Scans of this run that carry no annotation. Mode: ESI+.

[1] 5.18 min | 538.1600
(281.082, 74)
(282.107, 35)
(283.037, 142)
(504.377, 36)
(505.153, 348)
(520.193, 74)
(521.114, 1000)
(521.880, 34)

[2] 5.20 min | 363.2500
(99.108, 334)
(140.995, 22)
(148.992, 194)
(247.036, 1000)
(247.857, 30)
(265.231, 132)
(290.162, 25)
(305.204, 22)
(318.248, 96)
(321.872, 25)
(322.716, 22)
(331.314, 20)
(345.222, 260)
(346.207, 116)

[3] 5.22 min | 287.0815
(152.055, 33)
(175.130, 37)
(177.030, 1000)
(177.909, 31)
(197.113, 29)
(204.989, 42)
(223.002, 46)
(225.034, 46)
(241.233, 128)
(242.155, 128)
(242.952, 27)
(255.193, 53)
(269.103, 189)
(270.205, 178)

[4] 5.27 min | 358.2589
(85.065, 171)
(95.043, 147)
(137.091, 359)
(144.993, 126)
(155.028, 888)
(161.069, 161)
(179.142, 157)
(246.114, 108)
(281.149, 233)
(295.190, 402)
(299.252, 804)
(313.138, 1000)
(340.257, 128)
(341.134, 140)

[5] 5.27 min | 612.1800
(149.045, 201)
(221.084, 329)
(223.081, 121)
(239.095, 136)
(285.010, 318)
(286.009, 114)
(287.007, 219)
(299.062, 172)
(301.058, 147)
(355.070, 699)
(356.070, 387)
(357.068, 1000)
(402.984, 181)
(417.032, 117)

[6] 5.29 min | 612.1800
(221.099, 47)
(269.104, 31)
(355.103, 616)
(356.104, 383)
(357.015, 1000)
(357.656, 63)
(373.120, 47)
(427.476, 35)
(531.401, 33)
(549.347, 43)
(567.424, 33)
(579.132, 80)
(594.429, 67)
(595.224, 60)

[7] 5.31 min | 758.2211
(149.045, 704)
(184.073, 169)
(221.084, 418)
(225.043, 354)
(239.095, 177)
(281.051, 808)
(285.008, 186)
(299.061, 1000)
(341.018, 438)
(344.976, 226)
(355.070, 456)
(359.028, 671)
(415.036, 550)
(429.087, 153)

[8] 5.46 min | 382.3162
(103.055, 1000)
(123.116, 26)
(175.150, 535)
(183.204, 29)
(239.201, 35)
(250.146, 126)
(319.250, 156)
(322.137, 31)
(323.010, 29)
(337.293, 440)
(340.812, 50)
(347.276, 40)
(364.235, 237)
(365.361, 120)

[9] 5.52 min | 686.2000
(341.080, 108)
(343.083, 118)
(355.075, 156)
(356.040, 100)
(357.013, 206)
(371.111, 80)
(429.056, 413)
(430.115, 283)
(431.072, 1000)
(588.540, 56)
(605.476, 62)
(623.521, 60)
(641.678, 61)
(669.191, 80)

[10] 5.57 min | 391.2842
(113.071, 378)
(148.957, 974)
(166.971, 244)
(260.905, 312)
(279.104, 1000)
(279.864, 24)
(346.115, 31)
(373.165, 35)
(374.224, 25)

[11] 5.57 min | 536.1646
(147.065, 36)
(149.045, 572)
(167.055, 129)
(221.084, 130)
(223.063, 125)
(225.043, 40)
(239.095, 56)
(281.051, 798)
(299.062, 1000)
(326.965, 62)
(341.018, 107)
(344.976, 231)
(359.028, 159)
(415.037, 452)

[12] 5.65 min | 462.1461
(157.043, 20)
(381.235, 23)
(399.186, 133)
(417.270, 104)
(444.376, 104)
(445.157, 1000)
(446.485, 30)

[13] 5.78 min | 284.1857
(113.105, 24)
(152.029, 69)
(166.206, 33)
(171.062, 25)
(187.046, 27)
(224.134, 51)
(225.156, 27)
(239.087, 1000)
(240.220, 34)
(242.896, 39)
(248.219, 43)
(252.208, 71)
(266.105, 397)
(267.168, 179)

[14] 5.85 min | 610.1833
(149.045, 152)
(167.055, 31)
(221.084, 276)
(239.095, 140)
(266.999, 47)
(281.051, 143)
(285.010, 277)
(299.062, 187)
(344.976, 45)
(355.070, 1000)
(400.984, 103)
(415.037, 100)
(418.995, 65)
(425.326, 71)

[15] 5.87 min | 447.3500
(113.910, 156)
(149.023, 1000)
(157.872, 228)
(163.959, 190)
(186.040, 178)
(188.881, 259)
(197.787, 179)
(234.165, 182)
(269.971, 179)
(332.759, 232)
(343.016, 244)
(361.023, 311)

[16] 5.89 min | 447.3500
(141.014, 563)
(149.031, 40)
(289.063, 1000)
(289.786, 29)
(307.228, 237)
(343.015, 31)
(384.275, 77)
(387.265, 30)
(401.263, 37)
(402.316, 73)
(429.240, 132)
(430.289, 74)
(431.083, 667)
(432.154, 27)

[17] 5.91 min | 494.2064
(131.043, 77)
(141.042, 57)
(155.159, 98)
(301.325, 80)
(363.326, 80)
(364.263, 65)
(373.162, 99)
(413.284, 116)
(431.299, 250)
(434.174, 68)
(449.266, 1000)
(459.184, 59)
(462.359, 74)
(476.308, 329)

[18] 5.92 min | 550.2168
(104.107, 32)
(147.065, 34)
(149.045, 455)
(167.055, 75)
(184.073, 117)
(221.084, 1000)
(225.043, 514)
(239.095, 466)
(281.051, 206)
(295.103, 219)
(299.062, 253)
(355.068, 70)
(369.121, 135)
(456.554, 26)

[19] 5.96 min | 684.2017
(149.045, 251)
(167.055, 66)
(221.084, 425)
(225.042, 311)
(239.095, 197)
(281.051, 140)
(285.009, 190)
(299.062, 152)
(341.018, 719)
(355.070, 621)
(359.028, 1000)
(400.985, 106)
(418.995, 65)
(429.088, 348)

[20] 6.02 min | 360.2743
(84.937, 383)
(103.064, 24)
(144.942, 489)
(163.057, 110)
(181.182, 210)
(199.188, 102)
(283.215, 546)
(297.128, 152)
(301.155, 1000)
(302.108, 59)
(315.166, 313)
(328.296, 27)
(342.143, 71)
(343.206, 68)

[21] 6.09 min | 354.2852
(103.035, 1000)
(175.079, 608)
(267.069, 35)
(291.243, 27)
(309.186, 158)
(336.352, 103)
(337.255, 433)

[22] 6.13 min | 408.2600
(97.120, 75)
(99.089, 84)
(111.103, 70)
(113.109, 92)
(121.120, 59)
(123.155, 70)
(125.048, 67)
(278.237, 128)
(327.272, 85)
(345.257, 266)
(348.268, 93)
(363.224, 1000)
(390.267, 580)
(391.302, 221)

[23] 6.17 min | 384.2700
(103.080, 498)
(145.002, 242)
(163.100, 929)
(175.108, 367)
(181.117, 205)
(187.048, 301)
(223.137, 253)
(307.184, 295)
(321.189, 293)
(325.215, 273)
(337.184, 671)
(339.112, 1000)
(366.240, 442)
(367.119, 177)

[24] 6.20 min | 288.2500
(106.086, 1000)
(177.067, 46)
(178.071, 140)
(227.200, 301)
(270.242, 41)
(288.253, 477)

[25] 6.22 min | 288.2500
(88.070, 123)
(106.038, 1000)
(178.087, 22)
(225.175, 41)
(226.051, 21)
(227.124, 360)
(227.976, 46)
(243.045, 87)
(270.152, 101)
(271.065, 165)

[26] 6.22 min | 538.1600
(149.045, 749)
(151.041, 207)
(221.084, 138)
(281.051, 724)
(282.052, 293)
(283.048, 744)
(299.062, 790)
(300.062, 389)
(301.059, 1000)
(346.974, 172)
(361.026, 171)
(416.037, 159)
(417.035, 956)
(505.106, 172)

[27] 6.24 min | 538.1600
(281.009, 117)
(282.108, 34)
(283.009, 144)
(493.263, 30)
(504.089, 22)
(505.103, 384)
(520.128, 77)
(521.142, 1000)

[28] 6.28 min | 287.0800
(176.988, 1000)
(205.055, 49)
(213.113, 93)
(226.095, 41)
(227.063, 136)
(228.072, 50)
(231.083, 69)
(241.136, 39)
(241.997, 154)
(244.048, 79)
(245.102, 166)
(259.149, 65)
(269.097, 395)
(270.175, 102)

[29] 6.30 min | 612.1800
(149.045, 258)
(221.084, 273)
(223.081, 122)
(239.094, 124)
(283.049, 117)
(285.009, 275)
(286.010, 110)
(287.007, 186)
(299.062, 181)
(301.058, 134)
(355.069, 621)
(356.070, 423)
(357.067, 1000)
(402.983, 149)

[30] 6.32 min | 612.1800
(220.931, 45)
(223.023, 46)
(281.051, 63)
(355.076, 463)
(356.031, 376)
(357.004, 1000)
(372.442, 38)
(373.184, 36)
(427.346, 79)
(549.593, 51)
(567.255, 48)
(579.181, 113)
(594.071, 72)
(595.190, 96)

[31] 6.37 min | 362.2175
(99.076, 327)
(148.946, 206)
(205.070, 28)
(247.029, 1000)
(261.313, 28)
(265.118, 187)
(303.162, 24)
(305.108, 53)
(317.164, 26)
(318.144, 77)
(321.734, 28)
(327.355, 37)
(345.254, 287)
(346.091, 74)

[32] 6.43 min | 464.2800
(123.047, 45)
(215.110, 44)
(251.148, 68)
(334.234, 62)
(383.169, 101)
(390.257, 57)
(401.234, 188)
(402.020, 63)
(404.231, 82)
(409.115, 44)
(419.162, 969)
(420.002, 78)
(446.510, 454)
(447.137, 1000)

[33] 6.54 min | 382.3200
(103.058, 1000)
(118.945, 27)
(175.112, 668)
(284.349, 27)
(304.209, 28)
(308.233, 47)
(309.198, 27)
(319.151, 189)
(323.201, 56)
(323.891, 29)
(337.278, 257)
(347.323, 58)
(364.210, 217)
(365.172, 199)

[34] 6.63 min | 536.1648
(147.066, 47)
(149.045, 534)
(167.055, 109)
(221.084, 132)
(223.064, 114)
(225.043, 44)
(239.094, 51)
(281.051, 804)
(299.062, 1000)
(326.966, 62)
(341.018, 107)
(344.977, 217)
(359.029, 147)
(415.037, 456)

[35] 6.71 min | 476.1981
(123.071, 21)
(221.069, 69)
(295.119, 36)
(369.074, 273)
(395.191, 39)
(413.149, 67)
(416.318, 22)
(431.164, 121)
(443.138, 67)
(459.038, 1000)

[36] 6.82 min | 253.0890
(111.136, 77)
(123.109, 59)
(135.133, 62)
(169.006, 74)
(174.968, 61)
(177.057, 77)
(193.070, 84)
(195.095, 327)
(197.142, 208)
(207.217, 200)
(210.995, 627)
(217.188, 274)
(235.126, 1000)
(236.188, 92)

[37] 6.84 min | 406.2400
(110.986, 123)
(139.044, 126)
(141.148, 196)
(156.924, 125)
(165.215, 159)
(243.088, 149)
(276.201, 533)
(303.265, 184)
(325.280, 183)
(332.241, 250)
(343.293, 822)
(361.244, 582)
(388.241, 1000)
(389.272, 345)

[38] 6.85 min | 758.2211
(149.045, 1000)
(167.055, 163)
(184.073, 333)
(221.084, 439)
(225.043, 545)
(239.094, 219)
(281.051, 754)
(285.008, 359)
(299.062, 955)
(341.018, 477)
(344.976, 400)
(355.069, 222)
(359.029, 625)
(415.036, 244)

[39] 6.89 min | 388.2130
(163.055, 320)
(197.130, 36)
(225.253, 38)
(227.265, 32)
(288.984, 24)
(307.298, 39)
(309.297, 32)
(325.219, 271)
(328.240, 32)
(342.064, 34)
(343.144, 1000)
(344.072, 94)
(370.156, 114)
(371.244, 200)

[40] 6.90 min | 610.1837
(149.045, 157)
(167.055, 29)
(221.084, 256)
(239.094, 136)
(266.999, 51)
(281.051, 152)
(285.010, 321)
(299.062, 203)
(344.976, 50)
(355.070, 1000)
(400.984, 113)
(415.036, 93)
(418.995, 60)
(425.326, 54)

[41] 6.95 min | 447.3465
(99.117, 152)
(141.061, 678)
(148.940, 72)
(167.057, 48)
(287.703, 37)
(289.064, 1000)
(307.112, 333)
(343.120, 32)
(384.322, 25)
(402.234, 71)
(428.751, 32)
(429.403, 101)
(430.274, 63)
(431.090, 871)

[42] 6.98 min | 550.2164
(100.076, 40)
(149.045, 453)
(167.055, 70)
(207.031, 40)
(221.084, 1000)
(225.043, 491)
(239.094, 464)
(281.051, 204)
(295.103, 197)
(299.061, 250)
(313.115, 32)
(355.072, 69)
(369.123, 138)
(369.184, 60)

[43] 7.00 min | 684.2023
(149.045, 519)
(167.055, 88)
(221.084, 417)
(225.043, 384)
(239.095, 146)
(281.052, 184)
(285.009, 422)
(299.063, 159)
(324.988, 73)
(341.018, 747)
(355.070, 279)
(359.028, 1000)
(400.985, 120)
(418.994, 113)

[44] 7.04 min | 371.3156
(111.042, 46)
(128.947, 341)
(146.996, 295)
(195.002, 57)
(241.102, 365)
(259.112, 1000)
(269.173, 74)
(283.106, 67)
(295.052, 50)
(326.312, 78)
(328.940, 278)
(329.962, 56)
(353.171, 190)
(355.148, 290)

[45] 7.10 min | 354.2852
(103.011, 1000)
(175.025, 725)
(255.233, 23)
(267.012, 52)
(309.150, 78)
(336.213, 99)
(337.169, 398)

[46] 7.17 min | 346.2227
(113.023, 603)
(183.077, 59)
(223.191, 61)
(225.184, 83)
(265.194, 102)
(272.324, 40)
(283.209, 408)
(286.238, 67)
(288.084, 64)
(301.097, 1000)
(302.047, 43)
(311.019, 41)
(328.295, 314)
(329.249, 352)

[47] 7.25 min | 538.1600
(149.045, 971)
(151.042, 281)
(167.056, 159)
(221.084, 131)
(281.051, 719)
(282.051, 335)
(283.049, 769)
(299.061, 798)
(300.062, 323)
(301.059, 1000)
(343.015, 121)
(346.974, 364)
(361.026, 232)
(417.035, 880)

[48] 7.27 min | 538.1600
(281.034, 115)
(281.987, 46)
(282.982, 132)
(493.380, 34)
(505.064, 400)
(520.507, 151)
(521.136, 1000)

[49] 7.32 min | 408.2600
(97.115, 135)
(99.085, 167)
(123.070, 136)
(125.093, 87)
(157.161, 74)
(278.133, 332)
(327.211, 74)
(329.119, 111)
(345.100, 678)
(348.264, 122)
(349.136, 161)
(363.142, 1000)
(390.168, 670)
(391.161, 133)

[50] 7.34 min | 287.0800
(164.177, 24)
(177.015, 1000)
(178.015, 54)
(189.207, 111)
(205.138, 86)
(227.166, 69)
(228.012, 35)
(231.169, 25)
(241.110, 38)
(242.120, 96)
(243.172, 71)
(245.170, 68)
(269.208, 365)
(270.269, 266)

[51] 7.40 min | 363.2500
(109.065, 25)
(137.089, 24)
(148.945, 197)
(162.923, 46)
(233.112, 52)
(247.061, 1000)
(265.148, 184)
(300.073, 65)
(303.249, 43)
(317.215, 35)
(331.267, 25)
(332.950, 25)
(345.202, 248)
(346.044, 76)

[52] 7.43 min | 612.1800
(149.045, 221)
(221.084, 357)
(281.051, 167)
(283.049, 139)
(285.010, 289)
(286.010, 142)
(287.007, 221)
(299.062, 184)
(301.058, 154)
(355.070, 720)
(356.070, 379)
(357.068, 1000)
(402.982, 190)
(417.035, 141)

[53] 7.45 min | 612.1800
(221.032, 29)
(222.115, 30)
(223.054, 35)
(355.021, 486)
(356.041, 391)
(357.011, 1000)
(372.229, 27)
(373.195, 46)
(549.449, 80)
(556.160, 86)
(567.344, 50)
(579.243, 68)
(594.661, 71)
(595.424, 38)

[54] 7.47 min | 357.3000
(113.141, 161)
(115.000, 458)
(133.018, 277)
(217.027, 70)
(227.158, 216)
(245.199, 1000)
(297.181, 84)
(298.993, 102)
(301.159, 72)
(311.172, 94)
(312.177, 263)
(315.847, 175)
(325.210, 130)
(339.225, 438)

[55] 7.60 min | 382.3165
(87.118, 23)
(103.028, 1000)
(131.158, 22)
(175.122, 584)
(270.265, 27)
(301.181, 36)
(305.719, 26)
(319.272, 72)
(324.273, 31)
(337.157, 383)
(346.403, 30)
(347.371, 44)
(364.430, 193)
(365.338, 134)

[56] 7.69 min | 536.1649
(147.065, 45)
(149.045, 592)
(167.055, 123)
(221.084, 131)
(223.063, 127)
(225.043, 39)
(239.095, 58)
(281.051, 824)
(299.062, 1000)
(326.966, 69)
(341.018, 106)
(344.976, 224)
(359.028, 162)
(415.037, 453)

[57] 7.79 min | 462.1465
(381.321, 32)
(399.181, 91)
(416.437, 37)
(417.248, 140)
(444.247, 149)
(445.122, 1000)
(445.890, 22)
(453.374, 24)

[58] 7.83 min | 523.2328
(251.139, 191)
(392.377, 203)
(447.189, 151)
(450.277, 191)
(460.267, 222)
(462.527, 155)
(463.410, 152)
(465.102, 373)
(478.075, 397)
(480.957, 154)
(491.485, 154)
(504.656, 682)
(505.361, 1000)
(506.225, 645)

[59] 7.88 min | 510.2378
(184.073, 33)
(313.120, 36)
(321.029, 38)
(331.131, 754)
(353.054, 24)
(369.182, 90)
(377.091, 511)
(387.193, 741)
(409.118, 535)
(433.154, 1000)
(447.168, 28)
(465.180, 613)

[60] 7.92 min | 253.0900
(123.145, 65)
(125.093, 47)
(151.057, 64)
(155.108, 45)
(169.053, 92)
(177.103, 69)
(183.121, 88)
(193.170, 184)
(194.977, 80)
(197.049, 234)
(209.133, 80)
(210.975, 425)
(217.234, 255)
(235.132, 1000)

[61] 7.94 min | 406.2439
(97.125, 209)
(111.073, 195)
(153.144, 162)
(183.149, 134)
(265.126, 148)
(276.238, 542)
(278.233, 160)
(325.310, 216)
(327.157, 196)
(343.345, 740)
(346.227, 247)
(361.360, 700)
(388.325, 1000)
(389.126, 316)

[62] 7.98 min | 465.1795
(331.233, 31)
(377.102, 37)
(387.217, 585)
(409.132, 552)
(433.198, 1000)
(447.357, 31)
(448.135, 31)

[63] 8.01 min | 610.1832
(149.045, 142)
(167.055, 33)
(221.084, 273)
(239.095, 135)
(266.998, 43)
(281.051, 154)
(285.010, 263)
(299.062, 180)
(344.976, 62)
(355.070, 1000)
(400.985, 104)
(415.037, 85)
(418.994, 53)
(425.327, 57)

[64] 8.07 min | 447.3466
(85.052, 45)
(141.119, 149)
(289.109, 235)
(307.172, 66)
(391.137, 1000)
(392.129, 87)
(402.302, 24)
(429.333, 34)
(430.517, 38)
(431.161, 186)

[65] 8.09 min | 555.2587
(367.298, 73)
(423.160, 43)
(436.829, 65)
(466.232, 320)
(474.396, 57)
(492.411, 96)
(494.771, 61)
(497.177, 1000)
(498.176, 45)
(499.164, 56)
(509.444, 55)
(510.142, 108)
(537.398, 168)
(538.431, 143)

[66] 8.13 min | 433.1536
(210.916, 27)
(289.007, 42)
(319.000, 26)
(320.971, 559)
(321.900, 34)
(322.909, 209)
(347.121, 48)
(370.316, 27)
(377.091, 1000)
(378.065, 58)
(387.231, 165)
(388.217, 965)
(415.324, 62)
(416.291, 28)

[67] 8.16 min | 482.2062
(292.277, 50)
(309.135, 37)
(352.332, 44)
(401.380, 73)
(419.349, 191)
(425.302, 51)
(426.413, 69)
(437.272, 347)
(438.101, 43)
(438.959, 47)
(454.211, 48)
(464.316, 353)
(465.207, 1000)
(474.115, 80)

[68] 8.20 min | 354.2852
(103.022, 1000)
(175.029, 719)
(255.151, 22)
(266.937, 33)
(291.244, 31)
(309.205, 91)
(336.273, 132)
(337.200, 389)

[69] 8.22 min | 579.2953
(184.168, 148)
(239.251, 195)
(465.260, 1000)
(479.096, 169)
(492.907, 156)
(530.461, 188)
(532.945, 172)
(534.513, 362)
(535.368, 195)
(536.695, 166)
(543.170, 168)
(544.257, 199)
(561.275, 918)
(562.104, 473)

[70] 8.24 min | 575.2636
(223.201, 151)
(293.146, 195)
(359.226, 190)
(390.302, 260)
(459.532, 284)
(476.186, 152)
(501.423, 152)
(511.278, 153)
(512.349, 458)
(514.840, 197)
(515.885, 161)
(517.242, 152)
(530.118, 522)
(557.296, 1000)

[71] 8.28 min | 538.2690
(149.045, 931)
(151.042, 189)
(167.055, 239)
(281.051, 607)
(282.052, 340)
(283.048, 670)
(299.062, 863)
(300.062, 401)
(301.059, 1000)
(346.973, 295)
(387.193, 210)
(417.035, 821)
(433.154, 287)
(465.180, 261)

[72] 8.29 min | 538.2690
(281.063, 97)
(282.043, 44)
(282.999, 128)
(464.542, 20)
(465.184, 625)
(475.420, 30)
(493.183, 72)
(505.174, 338)
(519.733, 29)
(520.522, 119)
(521.158, 1000)

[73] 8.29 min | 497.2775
(97.005, 198)
(101.060, 65)
(149.037, 60)
(167.047, 58)
(189.031, 218)
(197.057, 464)
(241.063, 108)
(245.093, 1000)
(301.156, 291)
(391.105, 32)
(401.208, 486)
(419.219, 110)
(447.171, 82)
(497.276, 41)

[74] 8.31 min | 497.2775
(111.018, 263)
(197.058, 90)
(401.226, 411)
(419.193, 1000)
(420.264, 58)
(434.296, 40)
(439.324, 42)
(441.197, 77)
(447.253, 221)
(452.259, 134)
(465.175, 544)
(466.081, 43)
(479.191, 440)
(488.866, 68)

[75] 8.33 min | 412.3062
(135.044, 187)
(145.020, 321)
(175.100, 146)
(191.084, 800)
(209.047, 322)
(215.248, 164)
(233.211, 183)
(251.219, 160)
(335.229, 272)
(349.233, 175)
(353.241, 356)
(367.252, 1000)
(394.374, 237)
(395.290, 225)

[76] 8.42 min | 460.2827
(183.086, 37)
(269.185, 34)
(281.339, 48)
(295.187, 57)
(361.434, 69)
(379.225, 68)
(387.210, 121)
(397.145, 273)
(400.052, 66)
(404.375, 34)
(415.227, 1000)
(441.727, 47)
(442.333, 129)
(443.147, 81)

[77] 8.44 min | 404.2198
(203.128, 139)
(241.127, 87)
(265.331, 98)
(279.311, 108)
(311.290, 97)
(323.226, 156)
(325.275, 154)
(330.240, 116)
(341.293, 1000)
(344.204, 190)
(359.270, 886)
(360.117, 93)
(386.312, 764)
(387.246, 310)

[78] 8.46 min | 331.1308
(101.069, 49)
(174.940, 682)
(177.022, 22)
(180.987, 46)
(227.033, 81)
(231.042, 383)
(252.935, 148)
(254.928, 64)
(271.144, 78)
(275.064, 1000)
(286.067, 42)
(301.155, 33)
(313.073, 61)
(314.122, 28)

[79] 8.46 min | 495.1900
(127.015, 43)
(179.047, 51)
(181.026, 128)
(195.042, 93)
(209.057, 52)
(255.170, 44)
(283.109, 109)
(313.120, 334)
(339.172, 19)
(369.183, 622)
(383.064, 37)
(439.128, 913)
(495.190, 1000)

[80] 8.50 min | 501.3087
(115.071, 1000)
(297.183, 116)
(353.163, 54)
(360.302, 116)
(371.149, 41)
(402.086, 46)
(438.350, 253)
(439.188, 40)
(443.501, 42)
(445.125, 75)
(456.273, 130)
(469.335, 60)
(483.543, 132)
(484.355, 139)

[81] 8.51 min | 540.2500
(313.120, 58)
(369.183, 180)
(439.128, 374)
(495.190, 1000)

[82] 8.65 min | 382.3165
(101.114, 22)
(102.992, 1000)
(175.059, 583)
(319.192, 68)
(320.268, 33)
(325.065, 23)
(337.325, 299)
(364.269, 163)
(365.287, 81)

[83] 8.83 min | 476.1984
(221.080, 66)
(295.187, 71)
(369.144, 313)
(379.268, 34)
(387.253, 32)
(395.213, 27)
(413.263, 103)
(431.228, 77)
(443.163, 68)
(458.519, 310)
(459.187, 1000)
(460.101, 20)

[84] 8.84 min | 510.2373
(331.131, 441)
(369.183, 79)
(377.092, 193)
(387.193, 705)
(409.118, 172)
(433.154, 1000)
(447.169, 26)
(465.180, 721)

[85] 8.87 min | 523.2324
(329.167, 21)
(423.169, 22)
(463.401, 20)
(465.180, 1000)
(466.273, 21)
(477.344, 39)
(504.506, 103)
(505.335, 165)

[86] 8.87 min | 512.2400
(331.131, 95)
(332.134, 181)
(333.136, 323)
(371.188, 64)
(378.095, 88)
(379.097, 158)
(387.194, 85)
(388.197, 163)
(389.199, 663)
(411.123, 153)
(434.157, 231)
(435.160, 1000)
(466.183, 123)
(467.186, 760)

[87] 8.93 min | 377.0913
(146.970, 33)
(241.086, 31)
(247.121, 27)
(257.072, 1000)
(258.144, 33)
(261.043, 43)
(314.200, 38)
(321.011, 330)
(331.396, 52)
(332.251, 77)
(341.264, 47)
(347.148, 75)
(359.165, 248)
(359.928, 42)

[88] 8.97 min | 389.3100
(85.082, 34)
(144.979, 41)
(210.155, 22)
(311.238, 23)
(312.162, 59)
(329.129, 33)
(330.184, 106)
(331.137, 43)
(332.085, 338)
(333.087, 1000)
(344.099, 65)
(371.259, 36)

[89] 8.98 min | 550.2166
(95.085, 34)
(149.045, 426)
(167.055, 67)
(207.031, 56)
(221.084, 1000)
(225.043, 547)
(239.095, 478)
(281.051, 193)
(295.103, 211)
(299.061, 234)
(313.112, 36)
(355.067, 74)
(369.122, 119)
(518.580, 30)

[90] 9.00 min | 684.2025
(149.045, 291)
(167.056, 59)
(221.084, 375)
(225.042, 321)
(239.094, 186)
(281.050, 107)
(285.009, 250)
(299.061, 194)
(341.018, 675)
(355.069, 580)
(359.028, 1000)
(400.985, 115)
(418.995, 53)
(429.088, 267)

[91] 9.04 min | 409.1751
(113.002, 67)
(309.272, 70)
(331.258, 121)
(346.217, 97)
(347.370, 68)
(349.113, 243)
(363.219, 70)
(364.285, 391)
(367.048, 132)
(373.300, 166)
(374.351, 154)
(377.142, 194)
(391.264, 1000)
(392.252, 59)

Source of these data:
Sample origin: Mus musculus
Acquired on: LTQ Orbitrap Velos
Method: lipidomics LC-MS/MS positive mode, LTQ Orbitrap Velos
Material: lung
Time: 7 days
Project: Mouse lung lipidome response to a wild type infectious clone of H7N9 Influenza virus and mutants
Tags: omics, lipidomics, H7N9
Accession: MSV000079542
